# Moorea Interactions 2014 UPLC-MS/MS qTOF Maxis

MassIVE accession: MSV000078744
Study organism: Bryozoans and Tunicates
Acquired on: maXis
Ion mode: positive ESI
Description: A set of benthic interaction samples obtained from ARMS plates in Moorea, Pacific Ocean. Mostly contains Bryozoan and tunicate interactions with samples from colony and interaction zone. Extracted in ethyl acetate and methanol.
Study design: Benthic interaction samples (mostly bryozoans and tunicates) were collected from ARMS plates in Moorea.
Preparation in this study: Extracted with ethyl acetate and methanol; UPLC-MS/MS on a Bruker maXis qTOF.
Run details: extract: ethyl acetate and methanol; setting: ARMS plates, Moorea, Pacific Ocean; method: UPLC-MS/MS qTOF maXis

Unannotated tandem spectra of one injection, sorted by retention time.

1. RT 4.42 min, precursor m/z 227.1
Top (over 70%): 156.9	184.9. High (30 to 70%): 101.5	120.9	122.9	123.1	138.9	141.0	145.9	153.9	169.9	172.9	174.9	180.0.

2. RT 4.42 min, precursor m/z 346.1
Top (over 70%): 230.1. High (30 to 70%): 174.0	231.1	286.1. Mid (10 to 30%): 72.6	82.1	116.0	126.5	141.0	158.1	176.0	284.2	292.0	295.8.

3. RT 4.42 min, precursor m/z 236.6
Top (over 70%): 185.0. High (30 to 70%): 78.7	124.0	131.0	141.0	142.9	149.0	150.0	177.0	194.9	198.9	199.9	214.4	234.9.

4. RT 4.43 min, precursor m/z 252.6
Top (over 70%): 216.9. High (30 to 70%): 130.3	158.0	167.5	181.0	197.9	198.9	213.0	213.5	213.9	218.9	234.9. Mid (10 to 30%): 107.1	250.2.

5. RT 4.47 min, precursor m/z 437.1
Top (over 70%): 437.1. High (30 to 70%): 57.3	133.0	236.9	287.5	293.3	294.5	318.8	357.3	359.6	397.7	402.9. Mid (10 to 30%): 162.9	258.1.

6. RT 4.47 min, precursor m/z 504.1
Top (over 70%): 214.1	300.9	357.8	437.3	504.1. High (30 to 70%): 247.1	261.0	262.8	332.7	361.3	406.3	422.7	432.7	446.7.

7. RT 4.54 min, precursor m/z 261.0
Top (over 70%): 236.9. High (30 to 70%): 101.9	136.9	157.0	165.0	173.9	174.5	183.4	200.9	216.9	218.9	225.9	230.9	234.9.

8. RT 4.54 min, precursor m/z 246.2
Top (over 70%): 212.9	244.1	246.2. High (30 to 70%): 95.1	106.1	107.1	135.9	143.0	161.0	176.9	200.2	231.9	232.8	240.9.

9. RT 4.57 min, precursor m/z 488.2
Top (over 70%): 488.2. Mid (10 to 30%): 115.0	303.1	310.0	332.3	350.8	360.8	373.0	378.8	394.2	409.2	412.2	413.2	470.1.

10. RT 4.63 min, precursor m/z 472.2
Top (over 70%): 141.0. High (30 to 70%): 127.0	185.0	186.1	428.2. Mid (10 to 30%): 128.0	170.0	279.4	330.8	350.1	371.1	383.1	426.2	427.1.

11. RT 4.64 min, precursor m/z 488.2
Top (over 70%): 488.2. Mid (10 to 30%): 185.0	316.8	368.0	428.7	471.2	473.6. Low (up to 10%): 135.0	141.0	346.4	361.8	365.3	368.8	428.8.

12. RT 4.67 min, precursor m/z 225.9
Top (over 70%): 138.9	156.9. High (30 to 70%): 65.1	120.9	131.1	137.4	140.3	152.0	156.9	157.1	176.9	184.9	185.9	192.9.

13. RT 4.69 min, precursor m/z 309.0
Top (over 70%): 98.0	214.0	225.5	232.8	240.8	243.6	248.4	253.0	255.9	262.6	269.8	270.3	274.8	286.9.

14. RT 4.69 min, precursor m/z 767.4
Top (over 70%): 184.0. High (30 to 70%): 173.0. Mid (10 to 30%): 76.2	114.5	129.0	130.7	132.8	249.1	578.9	585.7	595.6	615.8	672.2	767.4.

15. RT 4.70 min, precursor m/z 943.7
Top (over 70%): 943.7. Mid (10 to 30%): 49.2	319.1	331.1	359.2	427.1	618.6	706.6	750.4	769.8	794.4	928.1	928.9. Low (up to 10%): 786.7.

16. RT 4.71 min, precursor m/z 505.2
Top (over 70%): 505.2. Mid (10 to 30%): 63.6	146.5	213.1	326.9	355.4	383.8	391.2	448.4	459.1	476.1	487.1	503.2	505.1.

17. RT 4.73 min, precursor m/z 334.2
Top (over 70%): 132.1	272.2. High (30 to 70%): 146.1	184.2	228.2	273.2	290.6	294.8	334.2. Mid (10 to 30%): 96.5	194.1	210.2	226.2	245.8.

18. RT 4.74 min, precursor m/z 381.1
Top (over 70%): 196.2. High (30 to 70%): 197.2	272.2. Mid (10 to 30%): 136.0	196.2	198.1	214.0	237.0	267.1	279.4	280.5	289.5	291.7	333.8.

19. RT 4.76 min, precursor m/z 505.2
Top (over 70%): 505.2. Low (up to 10%): 253.0	269.6	330.3	339.8	352.8	352.9	383.4	398.9	426.7	468.1	469.1	475.8	505.1.

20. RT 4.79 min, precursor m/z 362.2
Top (over 70%): 256.2	300.2. High (30 to 70%): 115.0	132.1	135.1	151.0	164.9	169.0	170.0	189.6	261.8	290.0	296.1	307.0.

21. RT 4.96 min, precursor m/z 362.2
Top (over 70%): 300.2. High (30 to 70%): 199.5	200.1	327.8	329.8. Mid (10 to 30%): 102.0	132.1	149.0	200.0	226.1	240.2	247.1	250.1	341.1.

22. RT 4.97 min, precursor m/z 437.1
Top (over 70%): 437.1. High (30 to 70%): 282.4. Mid (10 to 30%): 104.1	111.8	247.1	251.1	264.0	272.8	279.0	288.8	294.9	331.8	352.3	392.1.

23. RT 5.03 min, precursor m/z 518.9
Top (over 70%): 507.4. High (30 to 70%): 104.1	183.1	199.0	254.9	319.1	383.8	434.3	442.4	453.9	458.7	480.3	484.3	498.3.

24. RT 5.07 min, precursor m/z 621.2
Top (over 70%): 621.2. High (30 to 70%): 377.2	396.1	436.8	437.1	477.3	517.9	525.1	621.3. Mid (10 to 30%): 125.1	141.0	165.0	439.1	466.3.

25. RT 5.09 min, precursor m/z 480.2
Top (over 70%): 337.2	426.2. High (30 to 70%): 77.6	121.1	133.1	159.0	213.1	282.2	305.0	314.5	318.2	455.9	476.1	477.1.

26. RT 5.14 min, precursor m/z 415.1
Top (over 70%): 119.1. High (30 to 70%): 48.2	136.0	163.0	232.9	276.0	359.8. Mid (10 to 30%): 141.0	171.1	260.0	264.1	293.1	305.2	390.8.

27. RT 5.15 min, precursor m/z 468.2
Top (over 70%): 184.0. High (30 to 70%): 55.7	192.0	277.0	296.2	300.8	302.1	304.2	337.3	348.8	354.2	365.9	382.7	394.7.

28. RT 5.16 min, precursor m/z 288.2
Top (over 70%): 288.2. High (30 to 70%): 88.1	120.9	125.0	172.9	183.0	185.0	185.9	198.9	222.8	234.9	242.2	252.9	272.8.

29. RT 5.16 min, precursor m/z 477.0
Top (over 70%): 335.1	338.1. High (30 to 70%): 131.1	151.1	201.0	219.0	296.2	300.2	328.1	350.8	355.1	374.1	386.5	454.0.

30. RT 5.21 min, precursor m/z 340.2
Top (over 70%): 240.2	340.2. High (30 to 70%): 121.5	131.0	159.5	165.1	165.7	187.1	230.9	237.1	253.0	269.9	315.1	338.1.

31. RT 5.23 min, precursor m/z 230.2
Top (over 70%): 212.2	230.2. High (30 to 70%): 62.7	104.0	104.9	123.5	134.9	148.9	154.9	178.9	200.9	202.1	216.7	230.1.

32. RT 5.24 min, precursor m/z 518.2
Top (over 70%): 296.2. High (30 to 70%): 184.0. Mid (10 to 30%): 74.6	100.6	111.6	142.9	292.1	311.2	316.5	339.4	361.9	412.7	432.9	491.2.

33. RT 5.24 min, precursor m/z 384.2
Top (over 70%): 384.2. Mid (10 to 30%): 48.6	80.5	113.0	186.9	218.5	224.9	270.3	296.2	300.8	318.8	323.1	377.8	384.2.

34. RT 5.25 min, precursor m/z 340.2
Top (over 70%): 340.2. Mid (10 to 30%): 149.0	152.1	157.0	173.9	198.9	200.4	202.4	205.5	230.7	263.9	269.8	290.8	299.4.

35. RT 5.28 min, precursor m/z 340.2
Top (over 70%): 340.2. Mid (10 to 30%): 143.0	147.0	151.0	185.0	194.8	207.0	214.4	215.9	240.2	242.9	278.8	310.3	313.1.

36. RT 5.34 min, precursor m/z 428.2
Top (over 70%): 428.2. Mid (10 to 30%): 111.0	119.0	151.5	278.3	278.9	283.9	309.8	314.8	322.7	332.6	386.1	393.7	395.8.

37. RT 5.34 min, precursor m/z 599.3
Top (over 70%): 117.1. High (30 to 70%): 116.0	176.1	236.9	252.9	296.2	331.9	353.1	395.1	410.7	427.7	449.7	510.6	536.1.

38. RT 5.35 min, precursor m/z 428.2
Top (over 70%): 428.2. High (30 to 70%): 393.8. Mid (10 to 30%): 49.6	246.1	261.9	265.0	268.8	289.8	295.0	305.8	316.1	353.2	356.8	371.8.

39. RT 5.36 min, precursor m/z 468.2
Top (over 70%): 184.0. High (30 to 70%): 119.1	121.9	145.1	184.1	200.9	241.1	302.0	347.8	351.8	373.0. Mid (10 to 30%): 117.0	233.2	298.2.

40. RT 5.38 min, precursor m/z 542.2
Top (over 70%): 184.0. High (30 to 70%): 184.5	211.1	276.0	289.1	292.8	321.4	330.4	376.4	387.8	395.4	402.1	421.2	451.4.

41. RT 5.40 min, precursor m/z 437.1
Top (over 70%): 437.1. Mid (10 to 30%): 119.7	166.0	214.9	215.5	245.9	246.1	253.3	302.8	303.0	304.1	334.8	334.9	415.7.

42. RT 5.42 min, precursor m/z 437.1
Top (over 70%): 437.1. Mid (10 to 30%): 233.9. Low (up to 10%): 97.0	119.0	136.9	146.9	161.0	298.2	300.7	311.8	328.2	333.2	401.5	426.0.

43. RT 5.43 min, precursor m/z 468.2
Top (over 70%): 184.0. High (30 to 70%): 104.1	209.1	262.8	367.8	384.2	385.4. Mid (10 to 30%): 50.0	165.1	181.0	217.0	244.2	279.8	288.9.

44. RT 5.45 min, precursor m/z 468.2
Top (over 70%): 184.0. Mid (10 to 30%): 60.1	102.3	166.0	238.1	256.2	258.0	283.3	292.8	320.8	334.3	372.9	397.3	441.1.

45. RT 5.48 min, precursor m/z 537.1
Top (over 70%): 441.2. High (30 to 70%): 50.2	120.9	245.0	346.8	403.2	405.2	411.8	421.2	422.2	439.2	449.7	453.7	459.2.

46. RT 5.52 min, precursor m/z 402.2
Top (over 70%): 230.1. High (30 to 70%): 174.0	286.1. Mid (10 to 30%): 158.1	175.0	231.1	342.2	343.2. Low (up to 10%): 49.0	180.2	237.1	259.5	260.5	296.9.

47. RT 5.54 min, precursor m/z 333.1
Top (over 70%): 270.2. High (30 to 70%): 99.7	102.0	102.1	106.1	134.1	209.9	268.2	271.2	294.8	299.8	308.8. Mid (10 to 30%): 215.4	311.0.

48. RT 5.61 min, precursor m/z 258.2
Top (over 70%): 234.9	236.9. High (30 to 70%): 60.6	98.1	118.1	124.0	129.0	135.0	149.0	164.9	189.0	194.9	216.9	254.9.

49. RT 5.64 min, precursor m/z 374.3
Top (over 70%): 312.2	374.3. High (30 to 70%): 113.0	132.1	144.0	146.0	219.0	231.8	254.9	288.8	306.8	308.1	332.3	372.3.

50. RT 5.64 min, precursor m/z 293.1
Top (over 70%): 136.9. High (30 to 70%): 52.7	122.3	129.5	159.1	162.9	172.9	197.0	206.0	206.8	231.9	239.9	251.8	273.3.

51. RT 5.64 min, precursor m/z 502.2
Top (over 70%): 142.9	361.2	437.1. High (30 to 70%): 52.2	120.9	185.1	233.1	314.2	317.1	324.2	328.2	337.2	363.9	438.1.

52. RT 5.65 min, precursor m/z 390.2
Top (over 70%): 284.2	328.2	390.2. High (30 to 70%): 104.1	117.0	120.5	149.0	193.4	256.8	273.1	277.5	285.9	290.7	310.8.

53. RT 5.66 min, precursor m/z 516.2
Top (over 70%): 184.0. Mid (10 to 30%): 142.9	146.9	185.0	313.8. Low (up to 10%): 92.6	102.5	104.1	125.0	136.6	185.1	309.1	392.2	400.7.

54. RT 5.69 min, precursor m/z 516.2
Top (over 70%): 184.0. High (30 to 70%): 311.2. Mid (10 to 30%): 68.2	104.1	176.1	185.0	217.1	293.0	303.6	351.7	380.7	387.4	420.7	454.7.

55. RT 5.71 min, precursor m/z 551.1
Top (over 70%): 435.2	453.2	471.2. High (30 to 70%): 109.1	189.1	279.1	390.7	395.4	409.1	417.2	436.2	454.2. Mid (10 to 30%): 218.1	411.2.

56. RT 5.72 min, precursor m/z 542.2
Top (over 70%): 184.0. Mid (10 to 30%): 164.9	167.0	185.0	185.0	291.1	386.9	395.4	421.1	442.4	451.4	498.3	542.3. Low (up to 10%): 68.8.

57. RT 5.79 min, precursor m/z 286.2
Top (over 70%): 230.2. High (30 to 70%): 102.1	115.3	129.5	141.0	156.1	166.9	174.1	212.2	269.8	284.2. Mid (10 to 30%): 90.8	104.1	286.2.

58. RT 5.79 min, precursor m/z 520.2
Top (over 70%): 184.0. Mid (10 to 30%): 120.9	421.1	439.1. Low (up to 10%): 46.5	122.1	142.9	181.0	185.0	194.6	319.8	423.1	440.1	441.1.

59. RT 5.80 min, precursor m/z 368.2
Top (over 70%): 368.2. Mid (10 to 30%): 368.3. Low (up to 10%): 57.9	139.1	177.1	189.9	204.1	211.1	219.1	241.1	255.5	260.8	268.2	346.8.

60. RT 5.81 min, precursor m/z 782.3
Top (over 70%): 368.2. High (30 to 70%): 369.2. Mid (10 to 30%): 105.2	152.0	164.9	184.0	242.2	319.3	370.2	437.1	438.1	611.8	617.0	697.0.
